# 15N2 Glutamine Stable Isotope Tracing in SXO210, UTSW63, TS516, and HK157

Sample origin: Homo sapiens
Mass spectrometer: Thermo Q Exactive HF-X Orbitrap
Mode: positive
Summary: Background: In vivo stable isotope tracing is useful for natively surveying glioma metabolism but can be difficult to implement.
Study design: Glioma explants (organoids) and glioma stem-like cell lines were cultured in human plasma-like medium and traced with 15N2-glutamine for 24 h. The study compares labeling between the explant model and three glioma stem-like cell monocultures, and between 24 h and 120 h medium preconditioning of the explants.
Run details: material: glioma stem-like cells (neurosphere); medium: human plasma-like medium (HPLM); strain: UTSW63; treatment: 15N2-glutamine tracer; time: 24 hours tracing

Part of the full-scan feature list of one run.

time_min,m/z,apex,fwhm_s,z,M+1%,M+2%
2.16,773.585,4.4e4,23,-,-,-
2.16,727.544,4.3e4,38,-,-,-
2.16,149.059,4.1e4,7,-,-,-
2.16,75.043,3.5e4,34,-,-,-
2.16,778.572,3.4e4,15,-,-,-
2.18,734.566,2.4e5,26,-,-,-
2.18,549.485,6.4e4,27,-,-,-
2.18,89.079,5.5e4,31,-,-,-
2.18,719.539,3.9e4,10,-,-,-
2.18,725.554,3.9e4,10,-,-,-
2.18,794.565,3.8e4,49,-,-,-
2.20,209.012,2.3e5,124,-,-,-
2.20,210.079,1.4e5,134,-,-,-
2.20,355.069,3.6e4,9,-,-,-
2.22,171.112,3.4e5,94,-,-,-
2.22,304.289,2.2e5,23,-,-,-
2.22,194.997,1.6e5,133,-,-,-
2.22,419.268,6.9e4,10,-,-,-
2.22,104.992,6.8e4,21,-,-,-
2.22,304.329,6.5e4,20,-,-,-
2.22,198.185,5.9e4,24,-,-,-
2.22,235.118,5.2e4,6,-,-,-
2.22,75.067,4.8e4,29,-,-,-
2.22,726.501,4.5e4,37,-,-,-
2.22,828.512,4.1e4,9,-,-,-
2.22,650.393,3.7e4,8,-,-,-
2.22,107.085,3.5e4,27,-,-,-
2.22,211.010,3.0e4,15,-,-,-
2.24,195.122,7.0e4,37,-,-,-
2.24,141.983,6.3e4,17,-,-,-
2.24,187.126,6.3e4,24,-,-,-
2.24,118.068,4.4e4,20,-,-,-
2.24,403.359,2.6e4,6,-,-,-
2.26,167.092,2.3e5,24,-,-,-
2.26,165.990,8.2e4,56,-,-,-
2.26,304.271,5.8e4,29,-,-,-
2.26,732.605,3.6e4,22,-,-,-
2.26,84.507,3.6e4,21,-,-,-
2.28,193.001,4.0e5,140,-,-,-
2.28,144.927,6.1e4,29,-,-,-
2.28,208.020,5.2e4,24,-,-,-
2.30,269.098,2.0e5,37,-,-,-
2.30,178.986,7.2e4,37,-,-,-
2.30,277.190,3.5e4,20,-,-,-
2.30,196.994,3.2e4,8,-,-,-
2.30,183.017,3.2e4,12,-,-,-
2.30,182.190,2.4e4,8,-,-,-
2.32,625.516,3.7e4,7,-,-,-
2.32,213.123,3.5e4,7,-,-,-
2.32,191.142,3.5e4,8,-,-,-
2.34,835.600,3.7e4,20,-,-,-
2.34,465.142,3.5e4,10,-,-,-
2.34,302.283,2.9e4,8,-,-,-
2.36,227.211,3.9e4,14,-,-,-
2.38,115.094,6.5e4,32,-,-,-
2.38,771.569,5.3e4,48,-,-,-
2.38,156.990,3.7e4,55,-,-,-
2.40,304.319,4.8e4,9,-,-,-
2.40,448.115,3.2e4,13,-,-,-
2.40,628.380,3.0e4,6,-,-,-
2.42,304.282,6.1e4,16,-,-,-
2.42,123.058,5.6e4,9,-,-,-
2.42,251.991,4.8e4,68,-,-,-
2.42,227.183,3.4e4,7,-,-,-
2.42,248.034,3.4e4,8,-,-,-
2.42,210.028,2.8e4,13,-,-,-
2.42,150.026,2.4e4,8,-,-,-
2.44,225.051,1.4e5,126,-,-,-
2.44,212.164,3.0e4,10,-,-,-
2.45,339.344,6.5e4,87,-,-,-
2.45,124.039,5.2e4,17,-,-,-
2.45,172.096,4.7e4,47,-,-,-
2.45,706.590,4.1e4,21,-,-,-
2.45,75.056,3.7e4,13,-,-,-
2.45,731.575,3.3e4,14,-,-,-
2.45,128.953,3.2e4,21,-,-,-
2.47,148.096,2.3e5,35,-,-,-
2.47,214.983,1.7e5,71,-,-,-
2.47,310.200,6.2e4,23,-,-,-
2.47,108.080,4.7e4,23,-,-,-
2.47,270.102,4.2e4,76,-,-,-
2.47,76.039,3.8e4,73,-,-,-
2.47,186.221,3.7e4,13,-,-,-
2.47,156.138,3.3e4,9,-,-,-
2.47,356.351,3.2e4,15,-,-,-
2.47,92.057,2.6e4,27,-,-,-
2.49,256.263,4.9e4,19,-,-,-
2.49,349.182,4.0e4,41,-,-,-
2.49,138.066,3.7e4,13,-,-,-
2.49,454.291,2.6e4,7,-,-,-
2.51,130.086,2.0e5,33,-,-,-
2.51,231.061,1.4e5,153,-,-,-
2.51,224.907,9.7e4,15,-,-,-
2.51,118.065,6.1e4,34,-,-,-
2.51,126.091,5.1e4,35,-,-,-
2.51,383.216,3.8e4,20,-,-,-
2.51,798.598,3.4e4,12,-,-,-
2.51,722.508,3.3e4,14,-,-,-
2.51,240.231,3.2e4,7,-,-,-
2.51,762.525,2.6e4,14,-,-,-
2.51,171.131,2.5e4,13,-,-,-
2.51,250.177,2.5e4,8,-,-,-
2.53,167.092,2.1e5,21,-,-,-
2.53,320.293,2.0e5,98,-,-,-
2.53,578.520,3.3e4,21,-,-,-
2.53,114.055,2.9e4,52,-,-,-
2.53,167.986,2.7e4,10,-,-,-
2.53,285.093,2.6e4,17,-,-,-
2.53,781.589,2.4e4,10,-,-,-
2.55,88.112,4.6e5,100,-,-,-
2.55,101.071,2.2e5,102,-,-,-
2.55,826.569,4.3e4,17,-,-,-
2.55,725.528,3.7e4,47,-,-,-
2.55,354.284,3.5e4,48,-,-,-
2.55,825.557,3.3e4,22,-,-,-
2.55,159.112,3.1e4,7,-,-,-
2.55,100.039,2.8e4,10,-,-,-
2.57,232.952,5.1e4,20,-,-,-
2.57,304.320,4.5e4,19,-,-,-
2.57,97.064,2.9e4,17,-,-,-
2.57,456.403,2.7e4,12,-,-,-
2.57,254.222,2.7e4,15,-,-,-
2.57,291.271,2.6e4,7,-,-,-
2.59,114.073,1.6e5,205,-,-,-
2.59,149.059,3.2e4,17,-,-,-
2.59,129.065,2.8e4,26,-,-,-
2.59,137.045,2.7e4,10,-,-,-
2.59,194.004,2.6e4,12,-,-,-
2.61,304.203,7.3e4,51,-,-,-
2.61,162.076,3.5e4,17,-,-,-
2.61,252.048,3.3e4,24,-,-,-
2.61,99.080,2.6e4,15,-,-,-
2.61,794.601,2.4e4,8,-,-,-
2.63,355.062,3.1e5,51,-,-,-
2.63,304.400,9.3e4,13,-,-,-
2.63,223.117,6.6e4,38,-,-,-
2.63,378.047,2.7e4,10,-,-,-
2.63,526.429,2.5e4,10,-,-,-
2.65,114.892,4.7e4,16,-,-,-
2.65,121.101,2.6e4,8,-,-,-
2.65,144.065,2.6e4,5,-,-,-
2.65,110.060,2.6e4,9,-,-,-
2.65,251.053,2.5e4,21,-,-,-
2.67,222.083,3.4e4,28,-,-,-
2.67,180.981,3.4e4,14,-,-,-
2.67,118.068,3.3e4,15,-,-,-
2.67,182.190,3.2e4,82,-,-,-
2.67,223.080,3.0e4,16,-,-,-
2.69,356.066,6.5e4,41,-,-,-
2.69,169.037,3.3e4,29,-,-,-
2.69,139.048,3.1e4,19,-,-,-
2.71,236.017,6.6e4,62,-,-,-
2.71,112.075,3.1e4,30,-,-,-
2.71,313.328,2.5e4,26,-,-,-
2.71,385.089,2.4e4,13,-,-,-
2.75,259.128,9.3e4,33,-,-,-
2.75,213.123,3.2e4,22,-,-,-
2.75,454.387,3.2e4,24,-,-,-
2.75,815.559,3.0e4,57,-,-,-
2.75,211.010,2.7e4,68,-,-,-
2.77,245.099,1.7e5,40,-,-,-
2.77,261.073,5.3e4,34,-,-,-
2.77,72.044,3.8e4,52,-,-,-
2.77,202.963,3.2e4,23,-,-,-
2.78,213.195,3.9e4,72,-,-,-
2.78,165.113,3.2e4,10,-,-,-
2.78,184.144,3.1e4,36,-,-,-
2.80,228.231,5.7e4,41,-,-,-
2.80,240.881,4.2e4,40,-,-,-
2.80,196.994,2.5e4,13,-,-,-
2.80,253.044,2.5e4,19,-,-,-
2.80,254.222,2.4e4,15,-,-,-
2.82,139.987,1.4e5,133,-,-,-
2.82,81.044,8.8e4,7,-,-,-
2.82,227.183,2.8e4,20,-,-,-
2.84,152.070,2.7e5,26,1,10,-
2.86,106.086,1.8e5,26,-,-,-
2.86,169.001,5.3e4,20,-,-,-
2.86,117.065,4.8e4,30,-,-,-
2.86,768.585,3.6e4,72,-,-,-
2.86,773.586,3.4e4,15,-,-,-
2.86,720.587,3.3e4,42,-,-,-
2.86,212.101,3.2e4,10,-,-,-
2.86,482.323,3.0e4,21,-,-,-
2.86,419.314,2.8e4,47,-,-,-
2.88,250.092,5.1e4,37,-,-,-
2.88,198.148,4.0e4,36,-,-,-
2.88,211.136,3.1e4,54,-,-,-
2.88,575.501,2.9e4,62,-,-,-
2.88,226.903,2.7e4,19,-,-,-
2.90,228.268,6.4e4,76,-,-,-
2.90,268.103,3.5e4,56,-,-,-
2.90,252.143,3.1e4,38,-,-,-
2.90,700.525,2.6e4,12,-,-,-
2.92,304.289,1.1e5,23,-,-,-
2.92,796.581,4.0e4,82,-,-,-
2.92,250.177,2.8e4,29,-,-,-
2.92,314.146,2.8e4,43,-,-,-
2.94,168.065,1.1e5,22,-,-,-
2.94,304.291,8.3e4,5,-,-,-
